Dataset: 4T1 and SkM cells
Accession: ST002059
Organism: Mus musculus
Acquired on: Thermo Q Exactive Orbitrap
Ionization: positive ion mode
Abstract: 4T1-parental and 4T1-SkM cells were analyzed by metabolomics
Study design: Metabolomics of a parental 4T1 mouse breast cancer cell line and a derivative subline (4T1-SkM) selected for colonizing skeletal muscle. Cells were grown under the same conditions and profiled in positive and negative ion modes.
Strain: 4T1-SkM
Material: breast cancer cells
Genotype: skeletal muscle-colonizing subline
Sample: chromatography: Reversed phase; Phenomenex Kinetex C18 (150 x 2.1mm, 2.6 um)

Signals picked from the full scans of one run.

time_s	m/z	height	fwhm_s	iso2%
40	394.703	1.1e5	1	-
40	708.522	1.1e5	2	-
40	288.768	9.9e4	2	-
40	534.646	9.8e4	2	-
40	578.628	8.0e4	2	-
40	658.617	5.7e4	3	-
40	120.065	4.0e5	2	-
40	320.818	4.0e5	3	-
40	205.068	3.8e5	3	-
40	169.986	3.5e5	3	-
40	276.836	2.9e5	4	-
40	271.964	2.7e5	2	-
40	191.040	2.6e5	3	-
40	550.654	2.5e5	2	-
40	492.696	2.5e5	2	-
40	262.859	2.4e5	6	-
40	610.610	2.4e5	2	-
40	334.794	2.4e5	4	-
40	494.693	2.3e5	2	-
40	332.797	2.3e5	3	-
40	392.753	2.3e5	2	-
40	552.651	2.2e5	2	-
40	450.712	2.2e5	2	-
40	390.756	1.9e5	2	-
40	318.970	1.7e5	2	-
40	588.610	1.6e5	2	-
40	452.709	1.4e5	2	-
40	320.966	1.4e5	2	-
40	448.714	1.3e5	2	-
40	216.880	1.3e5	6	-
40	394.750	1.2e5	2	-
40	866.422	1.2e5	2	-
40	694.592	1.2e5	2	-
40	378.925	1.0e5	1	-
40	656.620	9.6e4	2	-
40	178.009	8.8e4	3	-
40	329.923	8.8e4	2	-
40	336.791	7.6e4	5	-
40	632.639	6.7e4	3	-
41	202.904	4.0e5	6	-
41	518.720	3.9e5	5	-
41	576.678	3.5e5	3	-
41	214.006	3.5e5	2	-
41	516.723	2.8e5	5	-
41	458.764	2.6e5	7	-
41	578.675	1.8e5	5	-
41	574.681	1.8e5	5	-
41	692.595	1.8e5	2	-
41	520.717	1.7e5	6	-
41	634.636	1.5e5	3	-
41	182.902	1.5e5	7	-
41	249.983	1.3e5	1	-
41	84.057	1.1e5	1	-
41	534.694	1.0e5	4	-
41	273.962	9.8e4	2	-
41	462.758	9.0e4	4	-
41	592.652	7.1e4	3	-
41	600.657	6.8e4	3	-
41	438.779	4.7e5	5	-
41	496.738	3.4e5	5	-
41	170.042	3.1e5	3	-
41	402.803	3.0e5	5	-
41	460.761	2.7e5	6	-
41	494.741	2.5e5	5	-
41	498.735	2.0e5	4	-
41	311.983	1.9e5	2	-
41	440.776	1.4e5	5	-
41	380.969	1.1e5	3	-
41	391.923	8.8e4	2	-
41	696.637	8.5e4	4	-
41	594.649	6.8e4	4	-
41	474.738	6.7e4	4	-
41	344.844	4.2e5	5	-
41	380.821	3.4e5	5	-
41	126.022	3.2e5	3	-
41	323.011	3.0e5	3	-
41	358.821	2.1e5	4	-
41	333.965	1.7e5	2	-
41	638.679	1.5e5	4	-
41	290.001	1.5e5	2	-
41	636.681	1.1e5	4	-
41	642.720	1.1e5	4	-
41	394.798	1.0e5	4	-
41	360.818	8.9e4	4	-
41	640.677	7.7e4	4	-
41	326.014	7.4e4	2	-
41	142.015	6.9e4	3	-
41	418.777	6.8e4	4	-
41	453.923	6.5e4	2	-
41	554.696	5.4e4	4	-
41	289.944	5.3e4	3	-
41	536.691	4.8e4	3	-
42	580.720	2.2e5	4	-
42	114.066	2.0e5	9	-
42	133.074	1.9e5	3	-
42	442.821	1.4e5	4	-
42	154.059	1.3e5	2	-
42	618.741	1.2e5	3	-
42	338.836	1.2e5	4	-
42	164.092	1.0e5	2	-
42	464.802	1.0e5	3	-
42	456.798	9.9e4	3	-
42	112.062	8.2e4	2	-
42	136.048	7.7e4	2	-
42	496.816	7.6e4	2	-
42	514.756	7.4e4	3	-
42	478.779	5.8e4	4	-
42	442.970	5.2e4	1	-
42	138.054	4.7e4	1	-
42	542.746	4.4e4	3	-
42	552.699	4.4e4	3	-
42	204.087	3.3e4	3	-
42	458.860	2.4e5	3	-
42	244.896	2.1e5	4	-
42	520.764	1.7e5	4	-
42	129.066	1.6e5	3	-
42	558.738	1.5e5	4	-
42	524.806	1.4e5	3	-
42	582.764	1.3e5	3	-
42	702.724	1.3e5	3	-
42	522.761	1.2e5	4	-
42	420.821	1.1e5	3	-
42	518.798	1.1e5	3	-
42	454.753	9.7e4	4	-
42	644.764	8.9e4	2	-
42	662.705	8.5e4	3	-
42	160.920	8.3e4	4	-
42	724.705	8.0e4	3	-
42	396.795	7.7e4	4	-
42	742.742	7.6e4	2	-
42	620.739	7.4e4	3	-
42	346.041	6.8e4	2	-
42	124.039	6.7e4	3	-
42	720.759	6.1e4	2	-
42	660.660	5.8e4	3	-
42	280.878	5.2e4	3	-
42	576.756	5.0e4	2	-
42	574.712	4.6e4	2	-
42	169.122	4.2e4	11	-
42	704.720	4.1e4	2	-
42	426.829	3.9e4	2	-
42	196.961	4.6e5	3	-
42	480.842	4.4e5	3	-
42	400.806	4.4e5	6	-
42	338.902	4.2e5	3	-
42	440.824	4.2e5	4	-
42	398.839	2.7e5	3	-
42	462.805	2.6e5	4	-
42	500.779	2.6e5	4	-
42	560.783	2.4e5	4	-
42	622.783	2.2e5	3	-
42	600.801	2.1e5	3	-
42	127.039	2.0e5	64	-
42	145.050	2.0e5	62	-
42	556.741	1.9e5	4	-
42	578.723	1.9e5	4	-
42	144.952	1.8e5	8	-
42	103.050	1.5e5	73	-
42	640.723	1.4e5	3	-
42	264.911	1.3e5	3	-
42	256.898	1.1e5	3	-
42	578.819	1.0e5	2	-
42	680.741	1.0e5	2	-
42	324.059	1.0e5	3	-
42	764.724	9.3e4	2	-
42	416.780	9.2e4	4	-
42	306.870	9.0e4	5	-
42	436.879	7.9e4	3	-
42	244.079	7.8e4	4	-
42	376.858	7.3e4	2	-
42	253.008	6.6e4	3	-
42	330.894	5.8e4	5	-
42	582.717	5.6e4	3	-
42	560.735	5.5e4	3	-
42	572.715	5.4e4	2	-
42	310.113	5.4e4	2	-
42	102.066	5.3e4	10	-
42	227.200	5.1e4	59	-
42	786.705	5.0e4	2	-
42	80.973	4.8e4	2	-
42	516.753	4.6e4	2	-
42	698.777	4.2e4	1	-
42	138.055	4.1e4	7	-
42	85.048	4.0e4	11	-
42	384.870	3.7e4	2	-
43	498.782	3.4e5	4	-
43	336.839	2.7e5	4	-
43	562.780	8.8e4	2	-
43	70.065	8.1e4	4	-
43	288.859	6.9e4	4	-
43	218.943	5.9e4	3	-
43	161.993	5.6e4	6	-
43	694.639	5.5e4	3	-
43	123.044	5.4e4	3	-
43	556.838	5.3e4	2	-
43	722.659	5.0e4	2	-
43	638.756	4.7e4	2	-
43	192.123	4.5e4	1	-
43	217.104	4.0e4	10	-
43	171.063	3.9e4	10	-
